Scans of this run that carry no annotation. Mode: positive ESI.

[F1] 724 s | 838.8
**high** 227.0, 702.9
**mid** 159.0, 362.9, 430.9, 566.9, 567.9, 634.9, 704.6, 770.8, 838.8
**low** 243.9, 301.2, 309.1, 321.2, 460.3, 568.9, 838.6

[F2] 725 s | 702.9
**high** 227.0, 430.9
**mid** 159.0, 362.9, 498.9, 566.9
**low** 228.0, 294.9, 364.9, 431.9, 699.6, 702.8

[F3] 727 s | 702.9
**high** 227.0, 362.9, 430.9
**mid** 159.0, 498.9, 566.9
**low** 294.9, 301.4, 363.9, 364.9, 431.9, 432.9, 634.9, 699.6, 702.8

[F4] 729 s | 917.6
**high** 227.0, 362.9, 565.2, 917.6
**mid** 159.0, 294.9, 430.9, 430.9, 498.9, 552.3, 566.9, 579.3, 608.3, 639.3, 790.0, 799.5, 864.8, 913.8

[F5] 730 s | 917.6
**high** 227.0, 294.9, 302.2, 363.0, 371.2, 503.5, 552.3, 579.3, 581.3, 607.2, 639.3, 648.8, 790.0, 825.8, 913.7, 915.7, 917.6, 917.8

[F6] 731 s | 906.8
**high** 227.0, 362.9, 634.9, 702.9, 770.9
**mid** 159.0, 294.9, 430.9, 498.9, 566.9, 635.9, 703.9, 771.9, 838.8, 903.6, 903.8, 906.8
**low** 502.9

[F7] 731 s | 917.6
**high** 226.9, 294.9, 362.9, 565.3, 579.3, 639.3, 678.0, 790.0, 917.6
**mid** 159.0, 243.9, 311.2, 447.0, 607.3, 616.1, 770.9, 799.5, 859.6

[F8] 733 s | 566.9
**high** 159.0, 227.0, 362.9, 430.9
**mid** 109.1, 160.0, 294.9, 363.9, 498.9, 532.4, 563.5, 563.9, 566.6
**low** 189.0, 457.3, 479.5, 511.6, 566.9

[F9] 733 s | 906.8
**high** 227.0
**mid** 128.2, 159.0, 228.0, 286.2, 362.9, 389.9, 408.9, 416.2, 430.9, 498.9, 537.5, 566.9, 634.9, 770.8, 829.4, 904.8
**low** 235.1

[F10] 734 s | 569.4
**high** 227.0, 569.4
**mid** 159.0, 362.9, 430.9, 566.6
**low** 91.0, 161.0, 228.0, 276.7, 282.3, 294.9, 367.1, 457.3, 465.5, 498.9, 510.6, 511.6

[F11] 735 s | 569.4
**high** 569.4
**mid** 227.0, 362.9
**low** 159.0, 228.0, 254.3, 294.9, 345.1, 363.9, 364.9, 430.9, 431.9, 457.3, 458.3, 498.9, 566.6, 569.5, 569.6

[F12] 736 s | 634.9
**high** 159.0, 227.0, 362.9, 430.9, 569.4
**mid** 227.5, 229.0, 294.9, 360.8, 363.9, 457.3, 498.9, 570.4, 598.4, 631.5, 632.6
**low** 121.1, 225.8

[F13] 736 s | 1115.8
**high** 569.4, 570.4
**mid** 226.9, 566.9, 571.4
**low** 362.9, 430.9, 457.3, 458.3

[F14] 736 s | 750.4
**high** 709.4, 710.4, 711.4
**mid** 227.0, 254.3, 277.0, 279.2, 343.5, 475.0, 570.4, 634.9, 659.6, 678.6, 679.6, 693.4, 712.4, 746.8, 748.9

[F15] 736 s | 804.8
**high** 227.0, 362.9, 569.4
**mid** 146.1, 147.1, 228.0, 259.9, 429.0, 430.9, 498.9, 566.9, 570.4, 634.9, 671.6, 761.9, 802.6, 804.5, 804.5

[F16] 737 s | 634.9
**high** 227.0, 362.9, 430.9, 569.4
**mid** 159.0, 431.9, 435.0, 570.4, 571.4, 616.6, 631.6
**low** 227.9, 294.9, 364.9, 475.3, 482.6, 536.6, 598.4

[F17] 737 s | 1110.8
**high** 569.4
**mid** 227.0, 362.9, 430.9, 457.3, 566.9, 570.4, 974.8
**low** 159.0, 228.0, 294.9, 363.9, 431.9, 432.9, 498.9, 610.4, 702.9, 770.8

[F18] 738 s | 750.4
**high** 709.4, 710.4, 711.4
**mid** 175.0, 200.1, 227.0, 279.1, 388.9, 446.9, 470.3, 566.9, 569.4, 570.8, 711.6, 712.4, 746.8, 747.8, 748.8

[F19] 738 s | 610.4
**high** 569.4, 570.4
**mid** 227.0, 282.3, 336.9, 457.3, 571.4, 608.7, 610.6
**low** 267.1, 282.3, 283.3, 308.6, 447.9, 478.2, 508.6, 607.7, 610.4

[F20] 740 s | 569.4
**high** 227.0, 569.4
**mid** 159.0, 294.9, 362.9, 430.9
**low** 91.0, 176.0, 363.9, 432.9, 457.3, 498.9, 510.6, 566.6, 567.3, 567.6, 569.6, 569.7

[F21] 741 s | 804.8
**high** 227.0, 362.9
**mid** 159.0, 182.2, 264.1, 294.9, 316.2, 333.0, 354.7, 430.9, 489.3, 498.9, 566.9, 634.9, 673.1, 711.5, 802.7, 804.7

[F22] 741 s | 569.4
**high** 159.0, 569.4
**mid** 227.0, 294.9, 362.9, 430.9, 566.4
**low** 135.1, 160.0, 272.2, 406.8, 457.3, 510.6, 512.6, 530.5, 531.5, 567.5, 569.5

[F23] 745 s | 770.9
**high** 227.0, 430.9, 498.9, 566.9
**mid** 159.0, 362.9, 634.9, 702.9, 768.6
**low** 227.0, 348.0, 363.9, 432.9, 488.3, 497.0, 567.9, 610.9, 771.1

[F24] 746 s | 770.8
**high** 227.0, 362.9, 430.9
**mid** 159.0, 498.9, 499.9, 566.9, 567.9, 634.9, 636.9, 770.9
**low** 91.0, 164.2, 228.0, 254.3, 508.9, 635.9, 702.9

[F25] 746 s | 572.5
**high** 569.4, 570.4, 572.5
**mid** 108.0, 440.3, 498.4, 499.4, 530.5
**low** 221.2, 227.0, 261.0, 315.3, 320.2, 370.9, 404.9, 473.1, 559.9, 572.6

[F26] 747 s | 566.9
**high** 227.0, 362.9, 430.9
**mid** 159.0, 294.9
**low** 227.9, 431.9, 498.9

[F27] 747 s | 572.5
**high** 569.4, 570.4, 572.5
**mid** 108.1, 159.0, 498.4, 499.4, 507.2, 572.6
**low** 133.1, 201.1, 226.9, 312.3, 356.2, 365.9, 399.3, 432.9, 437.3

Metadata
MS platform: maXis
Study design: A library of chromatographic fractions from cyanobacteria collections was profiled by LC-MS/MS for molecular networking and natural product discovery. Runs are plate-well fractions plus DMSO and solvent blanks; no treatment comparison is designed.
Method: LC-ESI-qToF MS/MS, maXis
Run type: blank
Study: Cyanobacteria
